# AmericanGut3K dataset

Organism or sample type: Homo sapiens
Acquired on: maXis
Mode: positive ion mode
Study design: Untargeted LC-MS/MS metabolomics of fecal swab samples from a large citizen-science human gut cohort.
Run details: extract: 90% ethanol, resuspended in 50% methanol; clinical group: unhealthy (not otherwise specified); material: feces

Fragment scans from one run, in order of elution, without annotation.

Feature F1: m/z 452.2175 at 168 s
(117.9935 | 4)
(164.1987 | 4)
(260.1133 | 5)
(266.1888 | 5)
(283.2221 | 6)
(284.8840 | 4)
(339.1436 | 5)
(341.2254 | 4)
(384.8736 | 4)
(393.2085 | 40)
(394.2160 | 4)
(395.2125 | 7)
(396.4760 | 4)
(432.2102 | 5)
(443.9107 | 8)
(444.9099 | 5)
(445.9326 | 5)
(452.2171 | 100)

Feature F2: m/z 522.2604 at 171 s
(139.0097 | 43)
(216.1520 | 33)
(254.8167 | 34)
(254.9984 | 29)
(262.0388 | 30)
(265.1606 | 29)
(277.0693 | 36)
(323.7908 | 39)
(332.0587 | 36)
(360.8330 | 30)
(400.2598 | 49)
(402.0061 | 40)
(421.0488 | 37)
(466.7511 | 29)
(487.1183 | 39)
(497.9903 | 49)
(504.2226 | 33)
(522.2643 | 100)

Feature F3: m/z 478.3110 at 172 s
(87.0424 | 3)
(89.0582 | 46)
(131.0690 | 4)
(133.0838 | 44)
(134.0881 | 4)
(177.1114 | 24)
(178.1113 | 2)
(221.1351 | 4)
(239.1478 | 3)
(265.1637 | 3)
(283.1678 | 3)
(309.1906 | 3)
(415.2493 | 3)
(459.2792 | 100)
(460.2825 | 22)
(461.2834 | 8)
(476.3047 | 39)
(478.3068 | 3)

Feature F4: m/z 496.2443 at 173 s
(75.0241 | 4)
(155.0694 | 5)
(188.0896 | 6)
(202.1022 | 4)
(269.9304 | 6)
(291.8238 | 7)
(299.0234 | 5)
(370.9733 | 6)
(390.9714 | 4)
(391.1573 | 5)
(437.2339 | 51)
(438.2104 | 6)
(439.0367 | 7)
(455.3012 | 4)
(467.2394 | 6)
(490.0621 | 4)
(494.6682 | 4)
(496.2455 | 100)

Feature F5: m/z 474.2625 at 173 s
(87.0427 | 3)
(89.0582 | 29)
(103.0356 | 7)
(133.0837 | 21)
(134.0869 | 4)
(175.1019 | 3)
(177.1101 | 18)
(191.0889 | 2)
(221.1385 | 7)
(265.1588 | 3)
(277.1687 | 2)
(283.1720 | 3)
(309.1962 | 3)
(327.2067 | 2)
(371.2180 | 3)
(431.5258 | 2)
(459.2808 | 100)
(460.2770 | 13)

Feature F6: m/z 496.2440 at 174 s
(176.8957 | 5)
(192.0982 | 4)
(233.0523 | 6)
(240.0888 | 5)
(251.1268 | 7)
(287.9054 | 6)
(303.1211 | 5)
(306.1083 | 5)
(366.0353 | 4)
(389.1831 | 4)
(393.2240 | 8)
(427.0736 | 5)
(435.1178 | 8)
(437.2319 | 33)
(438.2402 | 17)
(444.4131 | 6)
(494.0786 | 8)
(496.2430 | 100)

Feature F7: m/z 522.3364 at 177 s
(87.0440 | 4)
(89.0579 | 43)
(90.0605 | 4)
(131.0691 | 3)
(133.0849 | 39)
(175.0944 | 2)
(177.1096 | 18)
(221.1367 | 11)
(222.1392 | 2)
(327.2030 | 3)
(459.2777 | 6)
(503.3036 | 100)
(504.3105 | 21)
(505.3161 | 4)
(520.3331 | 80)
(522.3321 | 5)

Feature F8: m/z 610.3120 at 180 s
(162.0044 | 9)
(162.9994 | 10)
(187.1306 | 11)
(191.2043 | 13)
(213.0472 | 9)
(219.1163 | 9)
(271.9761 | 9)
(333.8423 | 11)
(338.9542 | 8)
(361.0901 | 8)
(492.0613 | 12)
(502.1104 | 14)
(530.9783 | 9)
(544.6069 | 10)
(572.5245 | 8)
(607.2825 | 12)
(608.1483 | 8)
(610.3134 | 100)

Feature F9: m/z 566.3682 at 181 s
(89.0580 | 22)
(133.0844 | 26)
(175.0937 | 2)
(177.1118 | 11)
(178.1116 | 3)
(221.1405 | 3)
(265.1656 | 2)
(397.2401 | 2)
(441.2748 | 3)
(459.2823 | 2)
(547.2574 | 2)
(547.3342 | 61)
(548.3349 | 15)
(549.3433 | 4)
(564.3584 | 100)
(566.3680 | 6)

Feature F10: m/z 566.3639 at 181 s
(89.0578 | 21)
(131.0704 | 3)
(133.0846 | 27)
(134.0877 | 2)
(177.1106 | 10)
(221.1400 | 3)
(265.1619 | 4)
(309.1901 | 4)
(547.3331 | 64)
(548.3324 | 12)
(549.3323 | 3)
(564.3587 | 100)
(566.3666 | 6)

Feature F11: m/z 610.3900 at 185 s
(87.0297 | 2)
(87.0434 | 3)
(89.0578 | 20)
(133.0848 | 27)
(177.1131 | 9)
(221.1359 | 5)
(265.1578 | 2)
(283.1820 | 2)
(591.3583 | 43)
(592.3620 | 11)
(593.3622 | 3)
(608.3068 | 4)
(608.3850 | 100)
(610.3945 | 8)

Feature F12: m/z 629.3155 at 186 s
(88.0506 | 7)
(252.1389 | 7)
(359.0666 | 5)
(382.3487 | 5)
(407.8671 | 5)
(419.8046 | 9)
(437.9527 | 5)
(439.8887 | 5)
(495.2548 | 6)
(511.9762 | 5)
(526.0208 | 6)
(537.2373 | 6)
(582.8436 | 5)
(589.7661 | 7)
(591.0908 | 6)
(627.0449 | 5)
(627.3232 | 32)
(629.3196 | 100)
